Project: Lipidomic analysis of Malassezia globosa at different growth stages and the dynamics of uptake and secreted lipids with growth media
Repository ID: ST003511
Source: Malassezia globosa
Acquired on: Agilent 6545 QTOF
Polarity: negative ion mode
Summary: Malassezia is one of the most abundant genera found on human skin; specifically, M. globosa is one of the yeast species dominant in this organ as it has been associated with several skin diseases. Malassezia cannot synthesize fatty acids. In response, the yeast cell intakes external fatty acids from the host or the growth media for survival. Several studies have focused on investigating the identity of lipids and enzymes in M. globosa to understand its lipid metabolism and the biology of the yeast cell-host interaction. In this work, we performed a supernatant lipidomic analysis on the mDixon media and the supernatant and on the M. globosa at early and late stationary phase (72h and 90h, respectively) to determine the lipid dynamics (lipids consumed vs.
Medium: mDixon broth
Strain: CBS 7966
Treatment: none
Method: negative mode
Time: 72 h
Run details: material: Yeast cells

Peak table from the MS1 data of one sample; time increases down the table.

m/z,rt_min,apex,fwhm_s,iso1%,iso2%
156.014,27.29,1.1e3,7,-,-
146.012,27.29,1.4e3,7,-,-
128.002,27.30,1.2e3,4,-,-
192.015,27.31,1.7e3,8,-,-
223.028,27.31,1.3e3,10,-,-
148.008,27.31,2.0e3,18,-,-
236.022,27.31,1.6e3,3,-,-
237.019,27.32,1.1e3,6,-,-
339.328,27.32,1.0e3,9,-,-
175.022,27.32,1.8e3,15,-,-
221.009,27.32,9.1e2,3,-,-
187.004,27.34,2.0e3,3,-,-
186.007,27.34,1.7e3,10,-,-
249.021,27.34,1.6e3,15,-,-
245.029,27.34,9.8e2,2,-,-
116.933,27.35,1.2e3,5,-,-
151.000,27.35,1.6e3,11,-,-
234.027,27.36,9.0e2,3,-,-
193.012,27.36,1.8e3,16,-,-
206.014,27.37,1.8e3,24,-,-
247.025,27.37,1.2e3,19,-,-
114.936,27.37,2.0e3,14,-,-
246.026,27.37,9.7e2,5,-,-
955.971,27.38,1.9e3,18,-,-
248.024,27.38,1.7e3,10,-,-
235.024,27.39,1.1e3,6,-,-
128.999,27.39,1.0e3,9,-,-
151.020,27.39,9.4e2,10,-,-
107.013,27.40,1.6e3,3,-,-
129.021,27.40,1.3e3,5,-,-
150.004,27.40,1.2e3,13,-,-
223.024,27.41,1.5e3,11,-,-
194.011,27.42,9.7e2,9,-,-
173.011,27.42,8.9e2,2,-,-
218.033,27.42,1.0e3,3,-,-
159.020,27.43,9.6e2,4,-,-
116.929,27.44,1.4e3,2,-,-
104.022,27.44,1.0e3,2,-,-
181.010,27.46,9.9e2,14,-,-
190.019,27.47,1.1e3,3,-,-
